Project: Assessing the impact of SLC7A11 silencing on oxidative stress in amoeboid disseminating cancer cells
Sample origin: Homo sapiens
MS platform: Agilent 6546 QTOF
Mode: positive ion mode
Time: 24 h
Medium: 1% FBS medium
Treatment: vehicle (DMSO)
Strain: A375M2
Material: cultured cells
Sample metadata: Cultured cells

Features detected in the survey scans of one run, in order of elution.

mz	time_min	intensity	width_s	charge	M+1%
629.396	8.69	1.1e4	7	1	46
591.913	8.69	1.1e4	13	-	-
597.036	8.69	9.1e3	12	1	43
551.043	8.69	8.8e3	13	1	27
312.036	8.69	7.9e3	12	-	-
607.878	8.69	7.0e3	14	-	-
112.045	8.69	6.9e3	13	-	-
390.962	8.69	6.3e3	12	-	-
114.033	8.69	5.8e3	14	-	-
154.070	8.69	5.5e3	13	-	-
214.037	8.69	5.2e3	11	-	-
196.035	8.71	3.3e4	12	-	-
180.048	8.71	2.9e4	11	-	-
358.003	8.71	1.4e4	13	1	21
164.088	8.71	1.3e4	15	-	-
585.898	8.71	1.3e4	13	-	-
212.075	8.71	1.2e4	11	-	-
724.086	8.71	1.1e4	11	-	-
122.027	8.71	1.1e4	12	-	-
724.228	8.71	1.0e4	10	-	-
375.981	8.71	8.3e3	13	-	-
1013.711	8.71	7.8e3	9	-	-
179.050	8.71	7.3e3	10	-	-
761.861	8.71	6.0e3	8	-	-
389.075	8.71	5.5e3	11	-	-
277.019	8.71	5.4e3	11	-	-
724.369	8.71	5.2e3	9	-	-
529.062	8.72	1.9e4	11	1	26
124.997	8.72	1.2e4	13	-	-
723.942	8.72	1.1e4	7	-	-
408.167	8.72	8.0e3	8	-	-
723.658	8.72	6.2e3	8	-	-
214.014	8.72	5.7e3	13	-	-
141.038	8.72	5.7e3	11	-	-
1013.529	8.72	5.4e3	9	-	-
844.091	8.72	5.2e3	7	-	-
374.914	8.72	5.1e3	45	-	-
742.970	8.74	1.8e4	12	1	29
569.930	8.74	1.4e4	13	-	-
723.796	8.74	8.8e3	5	-	-
726.993	8.74	7.9e3	10	1	38
547.952	8.76	2.3e4	11	1	12
152.054	8.76	2.2e4	14	-	-
120.011	8.76	1.8e4	12	-	-
314.180	8.76	1.8e4	7	1	23
1013.112	8.76	1.4e4	9	1	24
515.073	8.76	1.1e4	11	-	-
200.020	8.76	7.4e3	11	-	-
1013.723	8.76	6.4e3	8	-	-
140.069	8.77	3.1e4	13	-	-
844.261	8.77	1.3e4	11	3	145
127.065	8.77	1.3e4	13	-	-
541.210	8.77	1.3e4	6	1	46
169.064	8.77	1.1e4	11	2	30
100.027	8.77	1.0e4	14	-	-
387.961	8.77	9.7e3	12	-	-
755.119	8.77	7.5e3	7	1	47
562.087	8.77	6.7e3	6	-	-
912.569	8.77	6.7e3	10	-	-
276.520	8.77	5.8e3	12	-	-
379.051	8.77	5.7e3	11	-	-
384.137	8.79	2.2e4	6	1	27
166.016	8.79	1.7e4	15	-	-
122.044	8.79	1.6e4	13	-	-
1013.315	8.79	1.4e4	10	-	-
557.188	8.79	1.3e4	6	1	24
338.001	8.79	1.2e4	12	-	-
1013.514	8.79	1.1e4	10	-	-
1012.912	8.79	1.1e4	9	1	38
576.078	8.79	9.4e3	7	-	-
771.096	8.79	9.0e3	8	1	35
598.053	8.79	8.4e3	6	-	-
116.048	8.79	8.1e3	6	-	-
614.021	8.79	7.5e3	8	-	-
456.952	8.79	7.0e3	7	-	-
530.108	8.79	6.4e3	6	-	-
354.982	8.79	5.7e3	13	-	-
1012.702	8.79	5.5e3	7	-	-
416.088	8.79	5.4e3	7	-	-
227.077	8.79	5.3e3	6	-	-
844.099	8.79	5.2e3	9	-	-
844.430	8.81	1.6e4	11	3	97
117.069	8.81	1.2e4	7	-	-
160.074	8.81	1.0e4	8	-	-
1266.392	8.81	6.5e3	6	-	-
141.056	8.81	6.1e3	7	-	-
116.061	8.81	5.9e3	6	-	-
440.984	8.81	5.8e3	7	-	-
252.863	8.82	1.3e4	33	-	-
360.164	8.84	3.0e4	6	1	21
428.150	8.84	1.5e4	7	1	20
305.078	8.86	8.1e3	4	-	-
1038.121	8.86	7.6e3	10	-	-
1038.517	8.86	6.5e3	7	-	-
247.073	8.86	6.0e3	7	-	-
865.270	8.87	1.3e4	6	2	55
742.091	8.87	8.8e3	10	-	-
741.661	8.87	8.7e3	9	-	-
742.236	8.87	7.0e3	7	-	-
261.142	8.87	6.9e3	7	-	-
1038.528	8.87	6.1e3	9	-	-
357.069	8.89	2.8e4	7	1	17
643.374	8.89	2.2e4	6	1	28
176.090	8.89	1.2e4	5	-	-
741.807	8.89	1.2e4	7	-	-
865.606	8.89	9.6e3	10	-	-
319.133	8.89	7.9e3	7	-	-
213.068	8.89	7.8e3	16	-	-
1038.324	8.89	7.4e3	9	-	-
926.550	8.89	7.0e3	7	1	62
1038.721	8.89	5.9e3	9	-	-
115.038	8.89	5.8e3	6	-	-
335.087	8.89	5.7e3	10	-	-
1038.732	8.89	5.4e3	7	-	-
213.122	8.89	5.3e3	5	-	-
1037.930	8.89	5.1e3	9	1	41
741.947	8.91	9.7e3	11	-	-
865.104	8.91	9.6e3	7	3	178
865.938	8.91	6.4e3	8	-	-
159.064	8.91	6.3e3	6	-	-
169.132	8.92	3.3e4	5	-	-
143.080	8.92	3.0e4	6	-	-
281.079	8.92	2.5e4	5	1	16
124.075	8.92	1.5e4	6	-	-
438.151	8.92	1.3e4	6	1	18
144.101	8.92	1.2e4	7	-	-
523.204	8.92	9.5e3	5	-	-
494.988	8.92	9.2e3	7	-	-
402.209	8.92	9.1e3	6	-	-
155.080	8.92	8.4e3	6	-	-
501.004	8.92	7.5e3	7	-	-
101.070	8.92	7.4e3	5	-	-
311.106	8.92	7.2e3	7	-	-
110.059	8.92	6.3e3	7	-	-
169.096	8.92	5.9e3	7	-	-
267.063	8.92	5.3e3	5	-	-
328.147	8.92	5.3e3	6	-	-
667.944	8.92	5.2e3	11	2	55
215.137	8.94	2.9e4	6	1	16
479.021	8.94	1.7e4	7	-	-
141.065	8.94	1.4e4	5	-	-
912.573	8.94	8.7e3	9	1	51
633.003	8.94	8.1e3	4	-	-
100.075	8.94	7.4e3	7	-	-
349.065	8.94	6.8e3	7	-	-
441.063	8.94	6.2e3	6	-	-
654.984	8.94	6.1e3	5	-	-
179.116	8.94	5.5e3	5	-	-
393.244	8.94	5.5e3	5	-	-
443.053	8.94	5.2e3	5	-	-
848.484	8.94	5.1e3	6	1	55
128.069	8.96	1.3e4	9	-	-
850.535	8.96	1.2e4	5	-	-
521.304	8.96	1.2e4	6	1	33
456.790	8.96	7.8e3	7	2	80
231.118	8.96	7.5e3	6	-	-
158.095	8.96	6.9e3	7	-	-
259.073	8.96	5.8e3	14	-	-
376.889	8.96	5.2e3	20	-	-
1195.746	8.96	5.2e3	18	1	80
1166.741	8.97	2.8e4	12	1	37
629.396	8.97	1.6e4	5	1	48
495.148	8.97	1.1e4	12	1	27
598.377	8.97	9.5e3	13	2	81
136.061	8.97	6.1e3	20	-	-
308.192	8.97	5.2e3	6	-	-
441.785	8.99	3.1e4	6	2	53
171.111	8.99	2.2e4	6	-	-
185.090	8.99	6.9e3	6	-	-
302.890	8.99	5.6e3	19	-	-
246.933	9.01	7.4e3	20	-	-
282.891	9.01	7.2e3	16	-	-
200.928	9.01	5.3e3	19	-	-
180.928	9.02	1.6e4	19	1	16
218.938	9.02	9.3e3	20	-	-
112.111	9.02	6.2e3	6	-	-
304.885	9.02	5.8e3	11	-	-
102.925	9.04	2.7e4	18	-	-
117.930	9.04	1.1e4	13	-	-
258.880	9.04	9.0e3	12	-	-
126.935	9.04	8.3e3	19	-	-
239.965	9.04	7.0e3	19	-	-
300.196	9.06	7.9e3	5	-	-
109.942	9.06	7.3e3	18	-	-
250.155	9.06	7.2e3	11	-	-
116.940	9.07	2.7e4	20	-	-
298.868	9.07	1.6e4	19	-	-
289.684	9.07	1.1e4	5	2	46
123.116	9.07	9.8e3	13	-	-
210.072	9.07	9.4e3	6	-	-
183.111	9.07	8.7e3	6	-	-
202.105	9.07	8.5e3	15	-	-
140.949	9.07	7.7e3	20	-	-
453.315	9.07	6.7e3	5	-	-
223.140	9.07	6.6e3	10	-	-
136.930	9.07	6.4e3	20	-	-
396.257	9.07	5.4e3	5	-	-
102.942	9.07	5.3e3	18	-	-
724.961	9.09	1.8e4	8	2	92
198.939	9.09	1.6e4	20	-	-
600.343	9.09	1.5e4	5	1	31
254.184	9.09	1.1e4	6	-	-
1448.913	9.09	1.1e4	13	1	93
389.251	9.09	1.1e4	7	3	65
155.080	9.09	7.5e3	7	-	-
450.808	9.09	7.1e3	20	-	-
360.235	9.09	7.0e3	7	-	-
456.790	9.09	6.5e3	7	-	-
604.787	9.09	6.3e3	19	-	-
379.231	9.11	1.1e4	6	1	25
227.173	9.11	8.9e3	7	-	-
483.643	9.11	8.5e3	8	3	88
245.147	9.11	6.8e3	7	-	-
193.137	9.11	5.1e3	6	-	-
441.785	9.12	2.5e4	7	2	54
374.903	9.12	9.6e3	21	-	-
169.096	9.12	8.9e3	6	-	-
561.360	9.14	1.3e4	7	2	67
124.074	9.14	6.7e3	6	-	-
1121.712	9.16	2.1e4	5	1	67
612.343	9.16	1.5e4	6	1	30
112.006	9.16	9.7e3	17	-	-
323.106	9.16	9.6e3	7	1	28
279.116	9.16	6.6e3	5	-	-
339.084	9.17	2.7e4	7	1	14
128.001	9.17	2.1e4	17	-	-
363.159	9.17	1.6e4	6	-	-
468.278	9.17	1.3e4	5	1	31
702.944	9.17	7.5e3	10	2	84
143.996	9.19	1.1e4	16	-	-
193.093	9.19	8.1e3	5	-	-
380.957	9.19	7.7e3	15	1	36
507.074	9.19	6.9e3	13	-	-
192.031	9.19	6.6e3	14	-	-
124.060	9.21	1.0e4	17	-	-
147.043	9.21	7.7e3	6	-	-
521.304	9.21	7.4e3	6	-	-
108.056	9.21	5.7e3	5	-	-
174.022	9.21	5.6e3	14	-	-
629.395	9.21	5.1e3	4	-	-
107.048	9.22	3.1e4	6	-	-
472.154	9.22	2.8e4	6	-	-
419.772	9.22	2.3e4	5	2	44
521.035	9.22	2.3e4	6	1	31
134.059	9.22	2.1e4	6	-	-
516.129	9.22	1.7e4	6	1	30
119.048	9.22	1.6e4	6	-	-
686.070	9.22	1.3e4	7	1	38
631.187	9.22	1.1e4	6	1	40
120.043	9.22	1.0e4	6	-	-
183.014	9.22	8.7e3	17	-	-
543.016	9.22	7.4e3	6	-	-
494.140	9.22	6.6e3	6	-	-
105.044	9.22	6.5e3	5	-	-
653.165	9.22	6.5e3	6	-	-
505.058	9.22	6.4e3	6	-	-
708.053	9.22	6.2e3	6	-	-
718.978	9.22	6.1e3	7	-	-
845.097	9.22	5.8e3	6	-	-
696.998	9.22	5.8e3	7	-	-
675.150	9.22	5.7e3	6	-	-
124.042	9.22	5.7e3	18	-	-
103.053	9.22	5.5e3	7	-	-
146.059	9.22	5.5e3	5	-	-
725.990	9.22	5.4e3	9	-	-
474.154	9.22	5.3e3	4	-	-
279.131	9.22	5.2e3	6	-	-
145.068	9.24	1.9e4	12	-	-
343.985	9.24	1.7e4	15	-	-
846.204	9.24	1.5e4	8	1	46
664.093	9.24	1.4e4	7	1	31
120.080	9.24	1.3e4	5	-	-
844.228	9.24	1.1e4	4	1	46
262.136	9.24	1.0e4	6	-	-
308.142	9.24	1.0e4	7	-	-
456.824	9.24	7.9e3	34	-	-
1009.268	9.24	7.3e3	4	-	-
150.074	9.24	6.1e3	13	-	-
121.064	9.24	5.7e3	6	-	-
877.998	9.24	5.5e3	5	-	-
254.064	9.24	5.1e3	12	-	-
223.109	9.26	3.3e4	13	1	15
198.951	9.26	3.3e4	51	-	-
681.167	9.26	2.8e4	7	1	35
138.029	9.26	1.9e4	18	-	-
846.207	9.26	1.8e4	8	1	38
139.025	9.26	1.7e4	16	-	-
238.092	9.26	1.5e4	13	-	-
237.099	9.26	1.3e4	12	-	-
1011.245	9.26	1.3e4	6	1	43
311.155	9.26	1.2e4	6	-	-
356.142	9.26	6.6e3	8	-	-
330.064	9.26	5.3e3	11	-	-
490.095	9.27	2.6e4	13	1	36
682.034	9.27	2.1e4	13	1	26
452.148	9.27	1.6e4	12	-	-
396.894	9.27	1.1e4	16	-	-
312.092	9.27	8.1e3	13	-	-
474.117	9.27	7.7e3	12	-	-
378.123	9.27	7.2e3	6	-	-
719.981	9.27	7.1e3	14	1	34
380.944	9.27	6.4e3	16	-	-
457.262	9.27	5.6e3	18	-	-
361.966	9.27	5.4e3	13	-	-
127.065	9.29	2.1e4	15	-	-
331.084	9.29	1.8e4	14	1	18
555.916	9.29	1.5e4	13	-	-
369.040	9.29	1.4e4	9	-	-
533.936	9.29	8.4e3	15	-	-
409.179	9.29	7.5e3	6	-	-
610.803	9.29	6.6e3	23	-	-
699.116	9.29	6.5e3	5	-	-
336.052	9.29	6.3e3	12	-	-
720.943	9.29	5.6e3	13	-	-
752.886	9.29	5.4e3	15	-	-
204.001	9.31	3.3e4	11	-	-
848.183	9.31	3.2e4	5	1	35
341.996	9.31	3.0e4	13	1	30
329.061	9.31	2.9e4	12	-	-
523.005	9.31	2.9e4	13	1	27
265.101	9.31	2.1e4	13	1	29
182.019	9.31	1.8e4	15	-	-
363.978	9.31	1.8e4	15	1	29
677.127	9.31	1.6e4	15	1	44
714.939	9.31	1.4e4	12	1	25
434.842	9.31	1.2e4	64	-	-
418.876	9.31	1.1e4	16	-	-
571.882	9.31	1.1e4	14	-	-
736.918	9.31	1.1e4	15	-	-
534.080	9.31	1.0e4	6	-	-
167.058	9.31	1.0e4	7	-	-
704.009	9.31	9.4e3	15	1	36
725.996	9.31	7.7e3	9	-	-
758.901	9.31	7.6e3	9	-	-
926.585	9.31	6.8e3	10	1	82
253.539	9.31	6.5e3	13	-	-
632.786	9.31	6.5e3	8	-	-
299.050	9.31	5.4e3	13	-	-
615.846	9.31	5.3e3	16	-	-
395.920	9.32	3.1e4	17	-	-
501.030	9.32	3.1e4	13	1	16
512.088	9.32	2.8e4	15	1	22
577.898	9.32	1.7e4	14	-	-
100.027	9.32	1.5e4	16	-	-
566.975	9.32	1.5e4	15	1	20
363.990	9.32	1.3e4	15	-	-
599.880	9.32	1.2e4	11	-	-
671.109	9.32	8.8e3	8	1	33
440.858	9.32	8.2e3	15	-	-
572.992	9.32	7.0e3	15	-	-
621.862	9.32	7.0e3	13	-	-
655.133	9.32	6.7e3	13	1	50
341.040	9.32	6.6e3	11	-	-
842.166	9.32	6.5e3	7	-	-
328.065	9.32	6.4e3	11	-	-
668.045	9.32	5.8e3	11	-	-
593.861	9.32	5.7e3	17	-	-
417.905	9.32	5.4e3	18	-	-
531.006	9.32	5.3e3	11	-	-
738.028	9.32	5.3e3	9	-	-
155.153	9.32	5.3e3	10	-	-
401.937	9.34	2.4e4	16	-	-
385.971	9.34	2.3e4	15	-	-
544.992	9.34	2.0e4	15	1	19
496.111	9.34	2.0e4	14	1	39
242.915	9.34	2.0e4	18	-	-
102.090	9.34	1.6e4	7	-	-
202.923	9.34	1.5e4	35	-	-
661.150	9.34	1.3e4	9	1	41
407.953	9.34	1.3e4	15	-	-
365.967	9.34	1.3e4	15	-	-
732.011	9.34	1.0e4	10	-	-
112.977	9.34	9.5e3	17	-	-
287.083	9.34	8.7e3	15	-	-
560.957	9.34	8.2e3	15	-	-
142.014	9.34	8.1e3	16	-	-
344.041	9.34	7.1e3	13	-	-
303.060	9.34	6.7e3	15	-	-
524.993	9.34	5.7e3	13	-	-
275.144	9.36	9.1e3	5	-	-
637.183	9.36	8.5e3	10	-	-
348.114	9.36	6.2e3	6	-	-
168.050	9.37	1.2e4	18	-	-
406.168	9.37	8.7e3	6	-	-
114.090	9.39	1.7e4	11	-	-
399.123	9.39	7.1e3	5	-	-
116.940	9.41	1.8e4	8	-	-
278.183	9.41	1.4e4	5	-	-
180.928	9.41	1.0e4	9	-	-
298.868	9.41	9.9e3	5	-	-
117.930	9.41	9.0e3	5	-	-
377.141	9.41	7.9e3	5	-	-
126.935	9.41	7.0e3	5	-	-
136.930	9.41	6.3e3	6	-	-
441.328	9.41	6.0e3	4	-	-
282.890	9.41	6.0e3	4	-	-
374.214	9.41	5.9e3	6	-	-
140.949	9.41	5.8e3	8	-	-
615.203	9.42	1.8e4	9	1	36
491.791	9.42	1.2e4	6	2	75
